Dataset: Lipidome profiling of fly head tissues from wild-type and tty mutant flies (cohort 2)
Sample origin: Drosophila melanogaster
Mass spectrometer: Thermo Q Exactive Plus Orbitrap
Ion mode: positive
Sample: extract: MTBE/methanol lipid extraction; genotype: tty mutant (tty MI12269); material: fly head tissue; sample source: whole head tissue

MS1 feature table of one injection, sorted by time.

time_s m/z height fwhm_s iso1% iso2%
744 724.488 6.0e5 13 43 -
744 797.938 5.3e5 13 85 -
744 502.410 2.3e5 12 - -
744 671.473 2.0e5 12 - -
744 712.533 1.5e5 7 49 -
745 632.483 1.3e6 12 - -
745 702.506 1.3e6 15 - -
745 653.462 1.2e6 12 39 8
745 510.487 8.6e5 13 39 8
745 442.300 8.5e5 22 - -
745 650.494 2.6e5 10 - -
745 434.311 2.6e5 37 - -
745 718.582 2.6e5 14 49 -
745 556.529 2.4e5 13 37 -
745 538.482 2.4e5 14 - -
745 704.396 2.2e5 13 87 -
745 435.323 2.0e5 11 42 -
745 772.511 1.4e5 18 54 -
745 381.333 3.5e5 11 26 -
745 507.365 1.9e5 11 - -
746 524.407 2.3e5 10 - -
746 703.509 5.6e5 15 24 -
747 520.435 1.1e6 18 38 -
747 885.535 7.8e5 13 - -
747 642.892 6.8e5 11 68 -
747 464.373 6.6e5 19 - -
747 492.404 4.3e5 18 - -
747 859.519 2.8e5 12 - -
747 633.486 2.6e5 10 - -
747 576.554 2.5e5 12 - -
747 554.514 1.9e5 13 - -
747 457.271 1.8e5 21 39 -
747 377.338 1.6e5 14 - -
747 873.488 1.3e5 13 - -
747 906.514 5.9e5 13 - -
747 899.504 2.2e5 15 - -
747 328.320 2.1e5 11 - -
747 653.883 1.6e5 8 96 -
747 748.519 1.4e5 11 - -
748 691.509 1.7e5 15 - -
749 769.498 1.0e6 11 48 12
749 575.550 6.6e5 12 - -
749 762.517 5.5e5 16 - -
749 660.459 3.5e5 13 - -
749 791.479 2.4e5 10 44 -
749 610.576 2.3e5 12 47 -
749 886.538 1.7e5 11 - -
749 692.506 1.7e5 11 - -
749 907.517 1.5e5 12 - -
749 905.511 1.1e6 12 - -
749 736.434 5.4e5 9 75 -
749 747.516 3.8e5 12 - -
750 696.399 3.6e5 14 - -
750 726.491 2.0e5 10 - -
751 690.506 3.1e5 16 - -
751 707.390 1.6e5 16 - -
751 712.488 1.4e5 15 - -
751 670.524 4.0e5 11 - -
751 603.525 3.3e5 16 - -
751 570.546 3.2e5 13 - -
751 364.232 2.6e5 79 - -
751 766.549 2.2e5 11 - -
751 760.589 1.8e5 10 - -
751 661.462 1.5e5 12 - -
752 626.215 2.3e5 12 47 -
753 759.587 4.3e5 10 - -
753 519.344 1.4e5 14 - -
753 503.370 1.1e6 13 31 5
753 462.342 8.3e5 88 - -
753 863.554 3.6e5 13 - -
753 696.900 2.3e5 11 52 -
753 499.418 1.8e5 15 - -
753 671.527 1.7e5 12 - -
754 868.000 1.8e5 9 77 -
755 413.362 9.7e5 15 - -
755 790.558 8.7e5 11 49 -
755 750.503 7.7e5 12 46 -
755 500.467 7.2e5 12 32 -
755 486.415 6.4e5 12 32 -
755 778.537 5.7e5 11 - -
755 498.415 5.5e5 12 - -
755 700.488 4.7e5 11 - -
755 795.513 4.4e5 11 61 -
755 431.178 4.2e5 12 - -
755 661.527 2.4e5 15 - -
755 675.522 2.2e5 10 - -
755 690.540 1.8e5 11 - -
755 680.512 1.6e5 11 - -
755 595.565 1.6e5 8 - -
755 507.344 1.5e5 12 - -
755 866.574 1.5e5 11 49 -
755 828.559 1.5e5 9 - -
755 463.377 1.4e5 12 - -
756 491.370 1.2e6 12 30 -
756 430.389 5.6e5 12 - -
756 433.330 3.5e5 16 36 -
756 692.548 3.4e5 11 48 -
756 451.377 1.9e5 11 36 -
756 455.312 1.9e5 17 - -
756 773.532 1.7e5 11 - -
757 789.535 4.3e5 15 - -
757 779.541 3.2e5 10 - -
757 857.605 1.5e5 15 - -
757 431.392 1.5e5 12 - -
758 716.521 9.7e5 13 44 -
758 435.344 8.7e5 13 28 -
758 679.509 7.3e5 12 - -
758 496.347 5.2e5 10 14 -
758 414.365 2.8e5 13 - -
758 623.312 2.7e5 10 - -
758 634.895 2.6e5 9 57 -
758 852.472 2.4e5 15 46 -
758 628.267 2.1e5 9 - -
758 678.463 2.0e5 12 - -
758 811.515 1.9e5 15 - -
758 319.260 1.8e5 7 - -
758 800.519 1.8e5 13 - -
758 648.459 1.5e5 15 48 -
758 476.421 4.1e5 10 - -
758 730.528 3.8e5 11 - -
758 492.477 1.6e5 10 - -
758 497.342 1.5e5 8 - -
759 502.446 8.1e5 11 32 19
760 830.490 1.2e6 16 - -
760 854.574 6.7e5 11 56 16
760 457.388 6.7e5 11 - -
760 935.751 5.9e5 7 57 -
760 859.530 5.4e5 11 - -
760 398.341 5.2e5 11 - -
760 544.493 5.1e5 10 38 -
760 673.543 2.4e5 11 24 -
760 551.503 1.8e5 15 - -
760 601.566 1.7e5 29 - -
760 694.522 8.8e5 10 45 10
760 677.459 4.7e5 12 - -
760 837.548 3.4e5 11 - -
760 775.530 1.8e5 15 - -
760 714.551 1.6e5 11 - -
761 403.296 1.9e5 9 - -
761 831.494 5.8e5 17 - -
761 672.540 5.8e5 12 - -
761 712.533 5.1e5 11 50 -
761 561.373 1.4e5 10 - -
761 671.452 1.4e5 11 - -
762 636.459 8.4e5 12 40 -
762 708.456 5.4e5 10 48 12
762 759.475 4.7e5 10 27 -
762 690.551 4.7e5 11 55 -
762 860.533 3.0e5 11 - -
762 774.526 2.9e5 17 - -
762 658.441 2.3e5 9 - -
762 838.551 2.0e5 10 - -
762 458.391 1.9e5 12 - -
762 780.454 1.3e5 10 - -
762 937.757 1.3e5 6 - -
762 851.730 2.8e5 7 69 -
762 646.499 1.5e5 13 - -
763 411.323 3.4e5 10 30 -
763 524.503 1.4e5 11 42 -
763 758.472 1.0e6 10 - -
763 674.474 3.3e5 15 44 -
763 663.506 2.0e5 11 - -
764 645.496 3.0e5 11 - -
764 516.425 2.6e5 11 - -
764 778.497 1.4e5 5 115 -
765 365.338 3.3e5 9 - -
765 385.415 1.3e5 11 - -
765 714.505 1.3e5 7 54 -
765 345.276 1.2e6 9 24 -
765 362.339 1.1e6 9 25 -
765 822.480 1.1e6 8 68 26
765 323.294 8.5e5 10 - -
765 675.506 3.2e5 11 - -
765 521.381 1.9e5 11 - -
765 620.221 1.4e5 11 - -
766 340.320 1.2e6 10 23 -
766 577.518 8.1e5 14 37 -
766 829.582 4.6e5 12 - -
766 871.630 3.1e5 8 68 31
766 771.514 3.1e5 9 39 -
766 393.314 2.0e5 12 - -
766 548.612 1.9e5 12 - -
766 418.425 1.7e5 11 - -
766 766.558 3.9e5 11 52 -
767 842.578 2.3e5 9 68 -
767 742.477 2.2e5 12 - -
767 676.510 1.3e5 16 - -
767 634.200 6.2e5 9 22 15
767 764.533 3.1e5 12 - -
767 615.266 2.5e5 13 - -
767 463.345 2.4e5 48 - -
767 915.648 1.4e5 8 - -
768 324.297 2.1e5 9 - -
768 637.518 1.7e5 10 - -
768 756.453 1.3e5 10 - -
769 830.586 2.5e5 10 35 -
769 664.481 1.4e6 11 - -
769 517.386 1.1e6 13 35 -
769 724.532 9.5e5 10 37 -
769 702.550 8.3e5 11 47 -
